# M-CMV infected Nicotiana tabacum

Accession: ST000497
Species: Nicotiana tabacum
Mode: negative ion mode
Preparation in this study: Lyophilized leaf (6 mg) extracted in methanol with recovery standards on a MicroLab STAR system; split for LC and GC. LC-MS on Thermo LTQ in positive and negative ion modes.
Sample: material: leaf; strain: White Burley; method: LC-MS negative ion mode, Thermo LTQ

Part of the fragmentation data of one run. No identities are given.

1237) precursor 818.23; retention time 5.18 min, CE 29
| mz | relative abundance |
| ----- | ----- |
| 671.53 | 40 |
| 697.58 | 95 |
| 698.57 | 20 |
| 740.79 | 4 |
| 741.55 | 15 |
| 742.65 | 2 |
| 756.51 | 100 |

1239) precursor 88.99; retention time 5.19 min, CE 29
| mz | relative abundance |
| ----- | ----- |
| 88.23 | 22 |
| 88.88 | 100 |

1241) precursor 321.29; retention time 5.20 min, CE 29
| mz | relative abundance |
| ----- | ----- |
| 96.98 | 2 |
| 149.10 | 2 |
| 165.11 | 6 |
| 207.14 | 3 |
| 263.22 | 6 |
| 277.09 | 20 |
| 285.28 | 2 |
| 303.09 | 100 |

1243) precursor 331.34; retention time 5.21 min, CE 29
| mz | relative abundance |
| ----- | ----- |
| 313.37 | 100 |
| 314.34 | 24 |
| 331.32 | 27 |

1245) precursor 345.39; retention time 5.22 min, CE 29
| mz | relative abundance |
| ----- | ----- |
| 313.37 | 100 |
| 314.37 | 21 |
| 327.36 | 3 |
| 331.29 | 29 |
| 332.26 | 7 |

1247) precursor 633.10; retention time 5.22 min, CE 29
| mz | relative abundance |
| ----- | ----- |
| 467.15 | 7 |
| 489.03 | 4 |
| 531.08 | 4 |
| 548.49 | 13 |
| 549.20 | 100 |
| 550.97 | 62 |
| 573.02 | 9 |
| 591.11 | 12 |

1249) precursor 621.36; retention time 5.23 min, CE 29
| mz | relative abundance |
| ----- | ----- |
| 477.14 | 3 |
| 519.25 | 4 |
| 533.06 | 3 |
| 537.04 | 100 |
| 551.08 | 14 |
| 561.09 | 7 |
| 579.08 | 13 |

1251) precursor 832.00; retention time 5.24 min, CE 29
| mz | relative abundance |
| ----- | ----- |
| 671.21 | 8 |
| 683.65 | 11 |
| 685.36 | 8 |
| 697.46 | 40 |
| 699.79 | 100 |
| 700.81 | 47 |
| 709.66 | 8 |
| 710.46 | 10 |
| 711.50 | 24 |
| 712.41 | 8 |
| 741.77 | 87 |
| 742.91 | 45 |
| 756.17 | 23 |
| 756.91 | 28 |
| 766.67 | 8 |
| 768.63 | 26 |
| 769.94 | 14 |
| 770.64 | 26 |

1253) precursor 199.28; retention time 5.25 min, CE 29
| mz | relative abundance |
| ----- | ----- |
| 181.11 | 2 |
| 198.96 | 100 |

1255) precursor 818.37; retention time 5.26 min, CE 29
| mz | relative abundance |
| ----- | ----- |
| 671.50 | 40 |
| 681.42 | 2 |
| 682.68 | 2 |
| 697.47 | 91 |
| 698.45 | 19 |
| 741.46 | 17 |
| 742.64 | 3 |
| 756.55 | 100 |

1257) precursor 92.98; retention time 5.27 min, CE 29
| mz | relative abundance |
| ----- | ----- |
| 72.93 | 1 |
| 73.91 | 1 |
| 92.77 | 100 |

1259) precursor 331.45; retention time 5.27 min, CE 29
| mz | relative abundance |
| ----- | ----- |
| 313.37 | 100 |
| 314.35 | 21 |
| 331.31 | 25 |

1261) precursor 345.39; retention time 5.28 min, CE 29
| mz | relative abundance |
| ----- | ----- |
| 313.40 | 100 |
| 314.36 | 22 |
| 327.23 | 2 |
| 331.29 | 29 |
| 332.31 | 8 |

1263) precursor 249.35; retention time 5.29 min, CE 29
| mz | relative abundance |
| ----- | ----- |
| 136.95 | 9 |
| 151.08 | 6 |
| 205.12 | 100 |
| 206.18 | 18 |
| 229.13 | 3 |
| 231.15 | 18 |
| 232.22 | 3 |
| 234.99 | 2 |
| 247.12 | 11 |
| 249.15 | 7 |

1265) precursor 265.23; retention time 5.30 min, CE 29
| mz | relative abundance |
| ----- | ----- |
| 96.66 | 100 |
| 221.20 | 4 |
| 265.20 | 3 |

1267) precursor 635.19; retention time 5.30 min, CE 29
| mz | relative abundance |
| ----- | ----- |
| 449.26 | 2 |
| 467.20 | 4 |
| 491.11 | 3 |
| 533.00 | 4 |
| 551.06 | 100 |
| 575.09 | 3 |
| 593.00 | 8 |

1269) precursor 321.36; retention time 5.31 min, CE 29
| mz | relative abundance |
| ----- | ----- |
| 207.12 | 5 |
| 245.06 | 2 |
| 249.23 | 3 |
| 277.20 | 51 |
| 285.12 | 3 |
| 303.19 | 100 |

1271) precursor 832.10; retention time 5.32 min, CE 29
| mz | relative abundance |
| ----- | ----- |
| 671.66 | 6 |
| 682.56 | 2 |
| 685.72 | 2 |
| 697.69 | 17 |
| 698.63 | 4 |
| 699.76 | 100 |
| 700.75 | 56 |
| 709.63 | 5 |
| 711.44 | 13 |
| 741.66 | 100 |
| 742.73 | 51 |
| 755.52 | 3 |
| 756.60 | 23 |
| 768.37 | 8 |
| 769.33 | 3 |
| 770.71 | 17 |
| 796.68 | 2 |
| 802.87 | 3 |

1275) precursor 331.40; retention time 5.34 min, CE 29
| mz | relative abundance |
| ----- | ----- |
| 313.35 | 100 |
| 314.35 | 20 |
| 331.27 | 25 |

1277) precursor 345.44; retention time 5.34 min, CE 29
| mz | relative abundance |
| ----- | ----- |
| 313.25 | 100 |
| 314.26 | 24 |
| 327.43 | 2 |
| 331.24 | 27 |
| 332.28 | 8 |

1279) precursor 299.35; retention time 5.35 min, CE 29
| mz | relative abundance |
| ----- | ----- |
| 142.68 | 6 |
| 155.10 | 6 |
| 169.00 | 10 |
| 170.89 | 57 |
| 171.99 | 49 |
| 172.87 | 6 |
| 227.28 | 18 |
| 237.21 | 6 |
| 253.27 | 49 |
| 254.29 | 34 |
| 255.23 | 13 |
| 267.36 | 6 |
| 280.13 | 100 |
| 281.23 | 78 |
| 282.16 | 26 |
| 282.94 | 17 |
| 297.27 | 20 |
| 299.34 | 12 |

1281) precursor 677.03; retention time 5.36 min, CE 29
| mz | relative abundance |
| ----- | ----- |
| 397.34 | 3 |
| 509.04 | 7 |
| 533.14 | 8 |
| 551.05 | 3 |
| 575.00 | 2 |
| 593.10 | 100 |
| 617.18 | 4 |
| 634.67 | 4 |
| 635.28 | 7 |

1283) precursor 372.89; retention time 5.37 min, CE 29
| mz | relative abundance |
| ----- | ----- |
| 283.03 | 7 |
| 311.25 | 67 |
| 328.75 | 5 |
| 329.53 | 5 |
| 341.39 | 100 |
| 342.51 | 9 |
| 345.42 | 3 |
| 354.37 | 9 |
| 355.26 | 14 |
| 356.56 | 3 |
| 357.20 | 3 |
| 359.26 | 31 |
| 360.45 | 3 |

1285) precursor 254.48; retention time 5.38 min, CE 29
| mz | relative abundance |
| ----- | ----- |
| 210.11 | 1 |
| 211.15 | 1 |
| 225.10 | 1 |
| 226.28 | 1 |
| 233.49 | 2 |
| 234.41 | 12 |
| 235.31 | 2 |
| 237.10 | 1 |
| 254.41 | 100 |

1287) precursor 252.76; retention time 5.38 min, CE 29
| mz | relative abundance |
| ----- | ----- |
| 185.05 | 3 |
| 202.82 | 3 |
| 209.24 | 3 |
| 232.28 | 19 |
| 233.37 | 100 |
| 234.39 | 9 |
| 238.22 | 8 |
| 252.38 | 27 |

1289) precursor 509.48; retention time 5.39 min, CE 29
| mz | relative abundance |
| ----- | ----- |
| 253.33 | 4 |
| 254.36 | 100 |
| 255.39 | 3 |

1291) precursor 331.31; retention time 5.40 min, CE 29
| mz | relative abundance |
| ----- | ----- |
| 313.28 | 100 |
| 314.24 | 23 |
| 331.28 | 27 |

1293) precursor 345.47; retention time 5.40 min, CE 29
| mz | relative abundance |
| ----- | ----- |
| 313.29 | 100 |
| 314.27 | 23 |
| 331.24 | 28 |
| 332.34 | 7 |

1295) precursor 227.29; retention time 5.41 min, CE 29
| mz | relative abundance |
| ----- | ----- |
| 183.13 | 1 |
| 208.34 | 2 |
| 209.16 | 3 |
| 210.11 | 1 |
| 227.11 | 100 |

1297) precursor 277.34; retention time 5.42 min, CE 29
| mz | relative abundance |
| ----- | ----- |
| 179.12 | 7 |
| 233.08 | 100 |
| 234.14 | 12 |
| 257.18 | 6 |
| 259.10 | 43 |
| 260.15 | 8 |
| 261.29 | 3 |
| 275.20 | 27 |

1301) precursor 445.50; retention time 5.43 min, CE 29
| mz | relative abundance |
| ----- | ----- |
| 191.03 | 13 |
| 277.25 | 3 |
| 295.25 | 5 |
| 313.31 | 100 |
| 314.34 | 21 |
| 331.40 | 19 |
| 332.34 | 4 |
| 415.46 | 38 |
| 416.53 | 11 |
| 427.46 | 12 |
| 428.57 | 5 |

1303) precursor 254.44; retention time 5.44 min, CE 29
| mz | relative abundance |
| ----- | ----- |
| 191.14 | 1 |
| 209.20 | 1 |
| 211.04 | 1 |
| 233.33 | 3 |
| 234.45 | 13 |
| 235.23 | 16 |
| 236.16 | 7 |
| 237.14 | 7 |
| 254.48 | 100 |

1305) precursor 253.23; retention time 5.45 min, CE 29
| mz | relative abundance |
| ----- | ----- |
| 82.88 | 2 |
| 97.06 | 2 |
| 112.97 | 3 |
| 122.90 | 2 |
| 161.00 | 3 |
| 197.24 | 2 |
| 207.16 | 3 |
| 209.13 | 3 |
| 210.60 | 2 |
| 212.05 | 3 |
| 221.25 | 4 |
| 225.25 | 3 |
| 233.28 | 5 |
| 234.77 | 62 |
| 235.39 | 70 |
| 236.24 | 18 |
| 250.16 | 2 |
| 253.14 | 100 |

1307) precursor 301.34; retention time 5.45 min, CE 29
| mz | relative abundance |
| ----- | ----- |
| 168.93 | 61 |
| 169.92 | 13 |
| 213.17 | 13 |
| 216.95 | 12 |
| 238.27 | 9 |
| 254.29 | 100 |
| 255.23 | 45 |
| 257.22 | 48 |
| 269.08 | 32 |
| 270.14 | 14 |
| 272.52 | 10 |
| 273.35 | 19 |
| 282.05 | 15 |
| 283.10 | 37 |
| 284.15 | 18 |
| 285.06 | 12 |
| 286.25 | 51 |
| 287.14 | 10 |

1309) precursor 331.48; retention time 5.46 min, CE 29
| mz | relative abundance |
| ----- | ----- |
| 313.31 | 100 |
| 314.25 | 24 |
| 331.29 | 27 |

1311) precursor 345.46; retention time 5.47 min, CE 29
| mz | relative abundance |
| ----- | ----- |
| 313.36 | 100 |
| 314.32 | 19 |
| 331.25 | 29 |
| 332.31 | 8 |

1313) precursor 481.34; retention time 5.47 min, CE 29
| mz | relative abundance |
| ----- | ----- |
| 409.31 | 100 |
| 410.31 | 5 |
| 425.34 | 3 |

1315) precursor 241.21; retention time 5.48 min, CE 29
| mz | relative abundance |
| ----- | ----- |
| 180.97 | 44 |
| 197.02 | 2 |
| 198.06 | 2 |
| 223.12 | 7 |
| 224.12 | 6 |
| 225.19 | 72 |
| 241.20 | 100 |

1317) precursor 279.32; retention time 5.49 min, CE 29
| mz | relative abundance |
| ----- | ----- |
| 243.04 | 3 |
| 259.28 | 4 |
| 261.20 | 100 |
| 262.26 | 18 |
| 275.98 | 5 |
| 279.15 | 3 |

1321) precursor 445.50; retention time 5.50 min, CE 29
| mz | relative abundance |
| ----- | ----- |
| 190.94 | 12 |
| 295.29 | 5 |
| 313.27 | 100 |
| 314.31 | 22 |
| 331.29 | 18 |
| 332.33 | 6 |
| 415.30 | 40 |
| 416.34 | 14 |
| 427.37 | 14 |
| 428.38 | 5 |

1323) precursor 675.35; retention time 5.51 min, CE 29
| mz | relative abundance |
| ----- | ----- |
| 235.04 | 6 |
| 277.32 | 3 |
| 287.17 | 4 |
| 305.12 | 6 |
| 397.13 | 100 |
| 415.14 | 29 |
| 641.67 | 3 |

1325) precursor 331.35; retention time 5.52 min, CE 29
| mz | relative abundance |
| ----- | ----- |
| 313.29 | 100 |
| 314.23 | 24 |
| 331.24 | 27 |

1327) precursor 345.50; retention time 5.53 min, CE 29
| mz | relative abundance |
| ----- | ----- |
| 313.36 | 100 |
| 314.36 | 20 |
| 331.24 | 29 |
| 332.22 | 8 |

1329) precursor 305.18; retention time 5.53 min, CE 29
| mz | relative abundance |
| ----- | ----- |
| 287.29 | 100 |

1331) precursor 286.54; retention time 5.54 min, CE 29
| mz | relative abundance |
| ----- | ----- |
| 148.86 | 69 |
| 180.12 | 9 |
| 197.23 | 11 |
| 205.29 | 8 |
| 217.07 | 27 |
| 218.80 | 19 |
| 239.29 | 83 |
| 240.34 | 15 |
| 242.98 | 10 |
| 245.10 | 9 |
| 249.41 | 11 |
| 255.21 | 18 |
| 265.84 | 52 |
| 266.45 | 100 |
| 267.35 | 24 |
| 269.20 | 49 |
| 271.25 | 11 |
| 286.24 | 61 |

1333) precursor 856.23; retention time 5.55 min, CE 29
| mz | relative abundance |
| ----- | ----- |
| 285.31 | 3 |
| 295.21 | 3 |
| 694.35 | 2 |
| 695.51 | 16 |
| 707.40 | 3 |
| 721.57 | 24 |
| 722.59 | 3 |
| 733.62 | 2 |
| 734.53 | 2 |
| 765.63 | 2 |
| 779.81 | 8 |
| 780.49 | 100 |
| 792.49 | 9 |
| 793.56 | 6 |
| 794.62 | 4 |
| 795.59 | 5 |
| 796.72 | 16 |

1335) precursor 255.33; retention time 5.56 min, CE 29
| mz | relative abundance |
| ----- | ----- |
| 211.03 | 1 |
| 237.18 | 8 |
| 238.23 | 2 |
| 255.26 | 100 |

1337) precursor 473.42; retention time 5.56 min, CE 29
| mz | relative abundance |
| ----- | ----- |
| 205.08 | 18 |
| 206.16 | 3 |
| 267.14 | 5 |
| 267.99 | 1 |
| 401.36 | 1 |
| 415.49 | 1 |
| 416.41 | 1 |
| 443.30 | 3 |
| 444.34 | 2 |
| 457.28 | 19 |
| 458.31 | 21 |
| 459.39 | 5 |
| 473.39 | 100 |

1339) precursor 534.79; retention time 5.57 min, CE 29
| mz | relative abundance |
| ----- | ----- |
| 255.33 | 100 |
| 256.34 | 12 |
| 297.22 | 9 |
| 388.57 | 9 |
| 401.33 | 21 |
| 402.21 | 15 |
| 403.45 | 89 |
| 461.62 | 11 |
| 462.23 | 10 |
| 473.32 | 35 |
| 489.42 | 17 |
| 490.44 | 18 |
| 491.41 | 16 |
| 503.09 | 13 |
| 515.48 | 9 |
| 516.66 | 12 |
| 517.75 | 13 |
| 535.19 | 14 |

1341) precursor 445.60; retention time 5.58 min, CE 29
| mz | relative abundance |
| ----- | ----- |
| 190.93 | 12 |
| 295.41 | 4 |
| 313.27 | 100 |
| 314.23 | 21 |
| 331.36 | 19 |
| 332.39 | 4 |
| 415.35 | 38 |
| 416.40 | 13 |
| 427.44 | 14 |
| 428.41 | 5 |

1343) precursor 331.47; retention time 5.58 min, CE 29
| mz | relative abundance |
| ----- | ----- |
| 313.29 | 100 |
| 314.24 | 24 |
| 331.34 | 26 |

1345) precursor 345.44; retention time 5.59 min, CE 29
| mz | relative abundance |
| ----- | ----- |
| 313.36 | 100 |
| 314.35 | 19 |
| 331.26 | 28 |
| 332.22 | 8 |

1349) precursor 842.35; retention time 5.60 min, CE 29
| mz | relative abundance |
| ----- | ----- |
| 281.29 | 4 |
| 285.32 | 3 |
| 438.57 | 4 |
| 559.31 | 3 |
| 560.39 | 3 |
| 680.53 | 2 |
| 681.64 | 2 |
| 695.58 | 26 |
| 707.71 | 4 |
| 721.59 | 44 |
| 722.56 | 7 |
| 764.09 | 3 |
| 764.88 | 6 |
| 765.73 | 13 |
| 766.53 | 18 |
| 767.58 | 2 |
| 780.55 | 100 |
| 810.77 | 5 |

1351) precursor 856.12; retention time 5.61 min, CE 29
| mz | relative abundance |
| ----- | ----- |
| 285.11 | 3 |
| 674.80 | 2 |
| 695.38 | 11 |
| 721.40 | 19 |
| 722.46 | 4 |
| 733.69 | 2 |
| 765.46 | 2 |
| 778.50 | 4 |
| 780.55 | 100 |
| 792.62 | 7 |
| 793.54 | 5 |
| 794.62 | 10 |
| 796.13 | 4 |
| 796.76 | 6 |

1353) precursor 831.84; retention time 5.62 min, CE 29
| mz | relative abundance |
| ----- | ----- |
| 699.68 | 100 |
| 700.66 | 49 |
| 741.71 | 84 |
| 742.74 | 45 |

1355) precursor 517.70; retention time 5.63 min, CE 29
| mz | relative abundance |
| ----- | ----- |
| 341.42 | 4 |
| 385.39 | 72 |
| 386.45 | 18 |
| 427.46 | 100 |
| 428.44 | 39 |
| 487.58 | 5 |
| 488.60 | 2 |
| 501.38 | 2 |
| 517.36 | 7 |

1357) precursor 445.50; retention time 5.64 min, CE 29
| mz | relative abundance |
| ----- | ----- |
| 191.02 | 11 |
| 295.18 | 5 |
| 313.29 | 100 |
| 314.33 | 20 |
| 331.28 | 18 |
| 332.30 | 4 |
| 415.43 | 38 |
| 416.48 | 12 |
| 427.42 | 14 |
| 428.46 | 6 |

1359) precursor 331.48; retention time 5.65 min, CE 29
| mz | relative abundance |
| ----- | ----- |
| 313.32 | 100 |
| 314.26 | 24 |
| 331.28 | 26 |

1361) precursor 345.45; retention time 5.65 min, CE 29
| mz | relative abundance |
| ----- | ----- |
| 313.35 | 100 |
| 314.36 | 21 |
| 331.32 | 28 |
| 332.25 | 7 |

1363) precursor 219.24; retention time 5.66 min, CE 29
| mz | relative abundance |
| ----- | ----- |
| 132.88 | 29 |
| 133.95 | 12 |
| 135.00 | 3 |
| 147.06 | 7 |
| 147.94 | 12 |
| 149.03 | 3 |
| 161.92 | 6 |
| 163.06 | 1 |
| 174.96 | 1 |
| 176.01 | 4 |
| 189.03 | 1 |
| 189.86 | 4 |
| 190.98 | 1 |
| 203.07 | 1 |
| 204.04 | 1 |
| 205.03 | 1 |
| 219.05 | 100 |
